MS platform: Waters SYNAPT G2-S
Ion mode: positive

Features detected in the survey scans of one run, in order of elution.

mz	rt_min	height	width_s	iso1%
105.064	8.69	2.5e2	25	-
135.074	8.69	1.8e2	10	-
277.139	8.69	1.3e2	12	-
97.956	8.71	2.5e2	9	-
357.174	8.71	2.3e2	32	-
236.937	8.71	2.0e2	9	-
151.051	8.73	4.3e2	30	-
490.181	8.79	3.0e2	13	-
260.091	8.79	2.9e2	11	-
91.047	8.79	2.3e2	24	-
107.078	8.79	2.1e2	23	-
524.257	8.82	4.4e2	11	-
119.079	8.82	3.4e2	17	-
133.094	8.82	3.1e2	16	-
117.064	8.82	2.1e2	13	-
138.036	8.88	4.3e2	29	-
174.144	8.91	4.2e2	18	-
281.052	8.91	2.6e2	9	-
235.045	8.95	4.3e2	9	-
91.014	8.95	3.1e2	25	-
161.072	8.95	2.4e2	23	-
149.054	8.95	2.1e2	21	-
118.026	8.98	3.5e2	7	-
94.959	8.98	3.5e2	20	-
125.980	8.98	3.2e2	10	-
201.108	8.98	2.4e2	11	-
357.177	8.98	2.2e2	10	-
185.110	8.98	1.6e2	6	-
181.104	9.01	3.0e2	9	-
329.138	9.01	2.3e2	7	-
131.945	9.03	2.2e2	30	-
269.133	9.03	1.9e2	12	-
97.985	9.03	1.8e2	47	-
116.969	9.05	2.2e2	15	-
223.127	9.05	1.2e2	11	-
192.945	9.10	3.4e2	13	-
284.238	9.10	2.0e2	18	-
251.108	9.10	1.8e2	13	-
274.170	9.10	1.4e2	13	-
183.109	9.12	4.1e2	35	-
127.972	9.12	2.7e2	15	-
237.145	9.12	2.4e2	25	-
125.090	9.12	1.5e2	16	-
109.962	9.14	3.0e2	12	-
471.228	9.14	1.6e2	17	-
157.078	9.16	3.7e2	35	-
236.937	9.16	2.2e2	37	-
235.128	9.16	1.9e2	16	-
366.142	9.16	1.4e2	14	-
178.118	9.16	1.3e2	29	-
182.186	9.18	3.2e2	28	-
138.983	9.18	3.0e2	18	-
158.957	9.18	2.5e2	6	-
124.950	9.18	2.1e2	13	-
293.174	9.18	8.8e1	17	-
292.946	9.20	4.4e2	10	-
301.200	9.20	4.1e2	12	-
291.158	9.20	4.0e2	12	-
144.974	9.20	3.8e2	8	-
89.933	9.20	3.2e2	23	-
209.150	9.20	2.7e2	10	-
146.974	9.20	2.0e2	7	-
429.253	9.20	1.7e2	9	-
118.080	9.20	1.4e2	24	-
447.303	9.23	4.3e2	8	-
547.248	9.23	2.9e2	10	-
415.240	9.23	2.7e2	10	-
175.071	9.23	2.5e2	21	-
191.938	9.23	1.4e2	9	-
255.120	9.23	1.4e2	21	-
126.953	9.23	1.2e2	11	-
87.998	9.25	2.5e2	18	-
155.064	9.25	1.5e2	27	-
126.965	9.30	3.8e2	25	-
307.862	9.30	1.3e2	9	-
161.008	9.30	1.3e2	15	-
182.131	9.30	1.1e2	15	-
114.964	9.31	3.3e2	30	-
482.294	9.31	2.1e2	21	-
117.063	9.33	1.2e2	15	-
195.081	9.33	1.0e2	15	-
147.075	9.33	9.0e1	10	-
284.960	9.35	3.9e2	5	-
317.050	9.35	2.3e2	17	-
213.887	9.35	1.7e2	10	-
249.185	9.35	1.5e2	9	-
219.098	9.35	9.1e1	9	-
182.958	9.38	3.9e2	31	-
286.958	9.38	3.4e2	7	-
538.299	9.38	2.8e2	9	-
114.085	9.38	2.4e2	16	-
221.149	9.38	1.5e2	13	-
257.173	9.40	4.3e2	7	-
184.880	9.40	4.2e2	19	-
554.269	9.40	3.7e2	8	-
275.117	9.40	3.4e2	8	-
281.105	9.40	3.0e2	15	-
253.140	9.40	2.4e2	16	-
111.962	9.40	1.6e2	12	-
345.208	9.40	1.6e2	16	-
164.074	9.43	3.8e2	10	-
190.929	9.43	3.1e2	53	-
214.916	9.43	3.1e2	22	-
222.125	9.43	2.1e2	14	-
173.128	9.43	1.9e2	7	-
179.101	9.43	1.5e2	11	-
106.030	9.43	1.5e2	11	-
159.111	9.43	1.2e2	15	-
285.168	9.45	4.0e2	6	-
145.030	9.45	2.2e2	26	-
95.079	9.45	1.8e2	11	-
172.972	9.50	3.0e2	18	-
220.202	9.50	2.7e2	16	-
207.133	9.50	2.5e2	11	-
97.954	9.50	2.4e2	44	-
289.179	9.50	2.2e2	12	-
173.045	9.50	1.5e2	27	-
81.062	9.50	1.4e2	12	-
199.178	9.53	3.7e2	13	-
245.134	9.53	2.6e2	11	-
205.120	9.53	1.7e2	22	-
274.171	9.53	1.6e2	15	-
208.941	9.53	1.0e2	19	-
192.098	9.53	1.0e2	9	-
199.175	9.55	3.1e2	15	-
243.884	9.55	2.4e2	14	-
116.970	9.55	2.0e2	29	-
197.912	9.55	1.7e2	25	-
77.031	9.55	1.6e2	18	-
176.104	9.55	1.5e2	13	-
122.958	9.55	8.8e1	11	-
112.950	9.57	3.7e2	28	-
233.114	9.57	3.2e2	13	-
192.142	9.57	2.0e2	25	-
251.162	9.57	1.9e2	32	-
181.104	9.57	1.9e2	38	-
399.205	9.57	1.8e2	10	-
151.916	9.57	1.7e2	28	-
365.210	9.57	1.3e2	8	-
182.187	9.59	3.4e2	9	-
124.950	9.59	3.1e2	32	-
312.327	9.59	2.3e2	28	-
219.053	9.59	2.3e2	35	-
235.168	9.59	1.9e2	27	-
229.119	9.59	1.5e2	12	-
82.007	9.59	1.4e2	16	-
196.882	9.59	1.4e2	14	-
441.303	9.59	1.3e2	15	-
318.154	9.61	2.5e2	6	-
156.885	9.61	2.4e2	20	-
279.157	9.61	2.2e2	23	-
165.986	9.61	2.1e2	30	-
207.170	9.61	2.1e2	18	-
163.034	9.61	2.0e2	18	-
140.985	9.61	1.9e2	8	-
261.128	9.61	1.7e2	13	-
135.110	9.61	1.7e2	9	-
149.054	9.63	3.1e2	11	-
191.102	9.63	2.8e2	34	-
185.112	9.63	2.6e2	16	-
187.123	9.63	2.2e2	7	-
151.106	9.63	1.8e2	20	-
144.074	9.63	1.5e2	7	-
218.106	9.63	1.0e2	19	-
119.080	9.64	2.6e2	6	-
156.037	9.64	2.2e2	33	-
209.149	9.64	2.0e2	16	-
140.063	9.64	1.8e2	8	-
575.299	9.64	1.5e2	29	-
192.947	9.64	1.5e2	6	-
397.170	9.66	3.1e2	13	-
500.392	9.66	3.0e2	6	-
91.047	9.66	1.7e2	4	-
175.106	9.66	1.6e2	10	-
281.173	9.67	2.0e2	10	-
101.958	9.67	1.6e2	8	-
114.085	9.67	1.6e2	11	-
161.127	9.67	1.6e2	15	-
261.132	9.67	1.2e2	8	-
135.986	9.67	1.1e2	8	-
193.155	9.68	4.2e2	17	-
309.209	9.68	2.9e2	15	-
299.114	9.68	2.4e2	11	-
105.947	9.68	2.3e2	29	-
189.087	9.68	2.3e2	10	-
111.961	9.68	1.7e2	20	-
175.143	9.72	3.3e2	7	-
522.301	9.72	2.4e2	9	-
203.102	9.72	1.9e2	13	-
171.144	9.74	4.4e2	10	-
301.286	9.74	3.2e2	5	-
266.151	9.74	3.0e2	10	-
284.239	9.74	2.2e2	32	-
207.135	9.74	2.1e2	9	-
146.974	9.74	1.5e2	26	-
483.164	9.74	1.4e2	7	-
507.271	9.74	1.2e2	15	-
101.951	9.74	9.6e1	8	-
139.106	9.74	9.5e1	9	-
236.164	9.76	4.0e2	4	-
